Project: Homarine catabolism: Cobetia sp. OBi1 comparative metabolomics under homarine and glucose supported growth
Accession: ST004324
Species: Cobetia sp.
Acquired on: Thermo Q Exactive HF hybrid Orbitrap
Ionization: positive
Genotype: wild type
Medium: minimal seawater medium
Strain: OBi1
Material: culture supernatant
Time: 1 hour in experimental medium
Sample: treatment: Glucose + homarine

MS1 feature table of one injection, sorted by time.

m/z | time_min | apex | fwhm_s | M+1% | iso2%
242.223 | 11.62 | 3.1e4 | 37 | - | -
126.078 | 11.62 | 2.7e4 | 17 | - | -
85.040 | 11.62 | 1.9e4 | 79 | - | -
353.906 | 11.62 | 1.7e4 | 9 | - | -
108.056 | 11.62 | 1.6e4 | 47 | - | -
278.904 | 11.64 | 6.8e4 | 62 | - | -
360.151 | 11.64 | 4.6e4 | 37 | - | -
356.881 | 11.64 | 3.2e4 | 26 | - | -
302.103 | 11.64 | 3.1e4 | 69 | - | -
134.072 | 11.64 | 2.4e4 | 59 | - | -
106.066 | 11.64 | 2.2e4 | 15 | - | -
75.094 | 11.64 | 1.7e4 | 99 | - | -
357.009 | 11.64 | 1.7e4 | 9 | - | -
547.916 | 11.66 | 2.1e4 | 57 | - | -
299.155 | 11.66 | 1.6e4 | 15 | - | -
278.996 | 11.67 | 3.7e4 | 40 | - | -
204.033 | 11.67 | 2.1e4 | 20 | - | -
115.051 | 11.67 | 1.8e4 | 55 | - | -
128.144 | 11.67 | 1.6e4 | 14 | - | -
120.066 | 11.67 | 1.6e4 | 31 | - | -
355.012 | 11.69 | 2.7e4 | 15 | - | -
128.071 | 11.69 | 1.8e4 | 10 | - | -
220.170 | 11.69 | 1.6e4 | 12 | - | -
98.072 | 11.70 | 1.1e5 | 184 | - | -
106.053 | 11.70 | 3.9e4 | 61 | - | -
282.031 | 11.70 | 2.2e4 | 90 | - | -
144.081 | 11.70 | 2.1e4 | 32 | - | -
122.061 | 11.70 | 2.0e4 | 50 | - | -
156.139 | 11.70 | 1.7e4 | 21 | - | -
189.114 | 11.72 | 1.7e4 | 28 | - | -
102.128 | 11.74 | 8.9e4 | 214 | - | -
474.894 | 11.74 | 6.1e4 | 70 | - | -
121.076 | 11.74 | 1.8e4 | 9 | - | -
130.061 | 11.75 | 1.9e4 | 89 | - | -
109.102 | 11.75 | 1.8e4 | 20 | - | -
246.243 | 11.75 | 1.7e4 | 12 | - | -
117.103 | 11.77 | 2.4e4 | 81 | - | -
151.098 | 11.77 | 2.0e4 | 30 | - | -
128.107 | 11.77 | 1.8e4 | 42 | - | -
456.884 | 11.77 | 1.8e4 | 12 | - | -
198.085 | 11.77 | 1.6e4 | 11 | - | -
176.103 | 11.81 | 5.6e4 | 18 | - | -
250.178 | 11.81 | 1.7e4 | 44 | - | -
101.072 | 11.83 | 1.0e5 | 70 | - | -
262.140 | 11.83 | 3.7e4 | 13 | - | -
133.062 | 11.83 | 1.7e4 | 33 | - | -
130.050 | 11.83 | 1.7e4 | 10 | - | -
148.112 | 11.84 | 2.1e4 | 37 | - | -
147.056 | 11.84 | 2.0e4 | 88 | - | -
179.064 | 11.84 | 1.7e4 | 41 | - | -
136.076 | 11.84 | 1.7e4 | 60 | - | -
145.097 | 11.86 | 5.0e4 | 24 | - | -
323.057 | 11.86 | 1.8e4 | 28 | - | -
201.033 | 11.88 | 5.7e4 | 16 | - | -
469.939 | 11.88 | 4.7e4 | 62 | - | -
127.026 | 11.89 | 8.7e4 | 17 | - | -
190.057 | 11.89 | 3.0e4 | 17 | - | -
293.031 | 11.89 | 2.7e4 | 11 | - | -
390.965 | 11.89 | 1.6e4 | 7 | - | -
238.977 | 11.91 | 1.7e4 | 13 | - | -
71.061 | 11.93 | 1.3e5 | 38 | - | -
195.013 | 11.93 | 3.5e4 | 16 | - | -
172.025 | 11.93 | 2.2e4 | 16 | - | -
375.117 | 11.93 | 1.6e4 | 28 | - | -
175.027 | 11.93 | 1.6e4 | 13 | - | -
216.995 | 11.94 | 1.1e5 | 16 | - | -
243.060 | 11.94 | 7.3e4 | 14 | - | -
227.082 | 11.94 | 6.1e4 | 14 | - | -
189.005 | 11.94 | 5.7e4 | 16 | - | -
232.969 | 11.94 | 2.1e4 | 18 | - | -
470.939 | 11.94 | 2.0e4 | 39 | - | -
349.018 | 11.94 | 1.8e4 | 14 | - | -
167.023 | 11.96 | 1.4e5 | 15 | - | -
100.113 | 11.96 | 1.2e5 | 5 | - | -
286.096 | 11.96 | 5.6e4 | 31 | - | -
226.048 | 11.96 | 4.2e4 | 16 | - | -
265.042 | 11.96 | 3.2e4 | 15 | - | -
277.054 | 11.96 | 3.2e4 | 20 | - | -
202.033 | 11.96 | 2.6e4 | 15 | - | -
214.058 | 11.96 | 2.2e4 | 7 | - | -
475.894 | 11.96 | 2.0e4 | 55 | - | -
224.015 | 11.96 | 1.8e4 | 13 | - | -
153.077 | 11.97 | 2.1e4 | 132 | - | -
264.008 | 11.97 | 1.9e4 | 14 | - | -
275.135 | 11.97 | 1.7e4 | 10 | - | -
247.130 | 11.97 | 1.7e4 | 11 | - | -
123.081 | 12.04 | 1.7e4 | 42 | - | -
181.048 | 12.08 | 2.0e4 | 115 | - | -
400.888 | 12.12 | 9.7e4 | 80 | - | -
300.977 | 12.12 | 3.9e4 | 22 | - | -
218.937 | 12.12 | 3.3e4 | 26 | - | -
145.061 | 12.13 | 2.0e4 | 15 | - | -
337.063 | 12.15 | 2.0e4 | 12 | - | -
62.983 | 12.17 | 1.0e5 | 82 | - | -
317.057 | 12.17 | 1.9e4 | 13 | - | -
441.903 | 12.17 | 1.7e4 | 14 | - | -
349.008 | 12.20 | 2.1e4 | 15 | - | -
402.885 | 12.20 | 1.7e4 | 35 | - | -
382.877 | 12.21 | 2.4e4 | 55 | - | -
71.061 | 12.23 | 1.3e5 | 5 | - | -
140.959 | 12.26 | 2.5e4 | 28 | - | -
401.888 | 12.28 | 2.3e4 | 66 | - | -
129.077 | 12.28 | 1.7e4 | 25 | - | -
71.061 | 12.32 | 1.3e5 | 16 | - | -
94.046 | 12.34 | 6.8e4 | 125 | - | -
95.025 | 12.35 | 9.8e4 | 5 | - | -
461.129 | 12.35 | 6.9e4 | 15 | - | -
374.195 | 12.37 | 1.9e4 | 8 | - | -
75.101 | 12.38 | 1.3e5 | 13 | - | -
106.053 | 12.38 | 3.0e4 | 23 | - | -
726.347 | 12.38 | 2.6e4 | 9 | - | -
417.126 | 12.40 | 4.1e4 | 13 | - | -
588.234 | 12.40 | 1.8e4 | 17 | - | -
399.128 | 12.42 | 1.1e5 | 16 | - | -
371.187 | 12.42 | 9.5e4 | 12 | - | -
615.246 | 12.42 | 8.9e4 | 11 | - | -
731.303 | 12.42 | 6.4e4 | 10 | - | -
483.111 | 12.42 | 3.2e4 | 16 | - | -
342.170 | 12.42 | 2.2e4 | 8 | - | -
476.165 | 12.42 | 2.0e4 | 14 | - | -
415.102 | 12.42 | 1.9e4 | 12 | - | -
481.120 | 12.42 | 1.9e4 | 16 | - | -
85.052 | 12.42 | 1.9e4 | 30 | - | -
747.270 | 12.42 | 1.7e4 | 8 | - | -
393.121 | 12.43 | 9.4e4 | 13 | - | -
730.298 | 12.43 | 1.8e4 | 6 | - | -
434.138 | 12.45 | 9.0e4 | 14 | - | -
433.104 | 12.45 | 4.0e4 | 17 | - | -
375.139 | 12.45 | 1.8e4 | 16 | - | -
439.108 | 12.45 | 1.6e4 | 15 | - | -
418.160 | 12.46 | 8.8e4 | 14 | - | -
278.066 | 12.46 | 1.7e4 | 14 | - | -
126.078 | 12.48 | 2.3e4 | 52 | - | -
563.091 | 12.50 | 1.9e4 | 13 | - | -
76.076 | 12.51 | 1.6e4 | 61 | - | -
182.078 | 12.54 | 1.8e4 | 71 | - | -
151.087 | 12.57 | 1.7e4 | 76 | - | -
317.046 | 12.62 | 2.2e4 | 27 | - | -
75.101 | 12.64 | 1.3e5 | 7 | - | -
165.071 | 12.64 | 2.7e4 | 81 | - | -
162.009 | 12.65 | 1.7e4 | 118 | - | -
318.113 | 12.70 | 2.2e4 | 28 | - | -
230.917 | 12.70 | 2.0e4 | 30 | - | -
402.885 | 12.70 | 1.8e4 | 33 | - | -
323.064 | 12.70 | 1.8e4 | 7 | - | -
163.033 | 12.72 | 2.9e4 | 36 | - | -
299.943 | 12.72 | 1.9e4 | 25 | - | -
75.101 | 12.73 | 1.3e5 | 9 | - | -
375.938 | 12.75 | 1.8e4 | 33 | - | -
351.938 | 12.75 | 1.7e4 | 24 | - | -
137.984 | 12.76 | 8.6e4 | 64 | - | -
120.973 | 12.76 | 3.6e4 | 31 | - | -
457.880 | 12.78 | 2.1e4 | 25 | - | -
144.928 | 12.80 | 6.6e4 | 34 | - | -
136.950 | 12.80 | 1.9e4 | 35 | - | -
412.390 | 12.81 | 1.1e5 | 5 | - | -
336.327 | 12.81 | 5.2e4 | 4 | - | -
301.068 | 12.81 | 1.9e4 | 55 | - | -
126.103 | 12.81 | 1.7e4 | 34 | - | -
334.090 | 12.81 | 1.7e4 | 108 | - | -
318.301 | 12.81 | 1.6e4 | 13 | - | -
62.983 | 12.83 | 1.2e5 | 27 | - | -
197.009 | 12.83 | 3.3e4 | 34 | - | -
168.946 | 12.83 | 2.1e4 | 26 | - | -
78.956 | 12.84 | 3.3e4 | 36 | - | -
128.071 | 12.84 | 1.7e4 | 91 | - | -
90.092 | 12.86 | 1.1e5 | 16 | - | -
203.956 | 12.86 | 3.3e4 | 33 | - | -
399.891 | 12.86 | 2.5e4 | 33 | - | -
405.054 | 12.86 | 1.7e4 | 29 | - | -
422.870 | 12.86 | 1.6e4 | 25 | - | -
106.053 | 12.88 | 3.1e4 | 35 | - | -
95.025 | 12.90 | 1.0e5 | 120 | - | -
186.945 | 12.90 | 3.0e4 | 32 | - | -
183.010 | 12.90 | 1.8e4 | 40 | - | -
122.007 | 12.91 | 6.6e4 | 97 | - | -
227.212 | 12.91 | 1.9e4 | 258 | - | -
397.916 | 12.93 | 1.6e4 | 13 | - | -
141.114 | 12.96 | 2.0e4 | 18 | - | -
181.997 | 12.96 | 1.8e4 | 23 | - | -
75.101 | 13.04 | 1.4e5 | 45 | - | -
247.166 | 13.04 | 1.8e4 | 13 | - | -
86.061 | 13.05 | 1.3e5 | 267 | - | -
81.045 | 13.05 | 8.0e4 | 17 | - | -
313.984 | 13.05 | 1.9e4 | 26 | - | -
71.050 | 13.05 | 1.8e4 | 61 | - | -
542.915 | 13.05 | 1.8e4 | 16 | - | -
90.092 | 13.07 | 1.4e5 | 26 | - | -
349.053 | 13.07 | 1.9e4 | 19 | - | -
230.140 | 13.07 | 1.6e4 | 86 | - | -
362.994 | 13.09 | 2.3e4 | 22 | - | -
102.092 | 13.10 | 1.2e5 | 40 | - | -
77.039 | 13.10 | 1.9e4 | 22 | - | -
456.883 | 13.10 | 1.6e4 | 12 | - | -
364.028 | 13.12 | 7.3e4 | 20 | - | -
321.968 | 13.12 | 4.6e4 | 19 | - | -
268.947 | 13.12 | 3.5e4 | 22 | - | -
524.905 | 13.12 | 2.9e4 | 14 | - | -
270.041 | 13.12 | 2.3e4 | 14 | - | -
347.017 | 13.12 | 1.9e4 | 24 | - | -
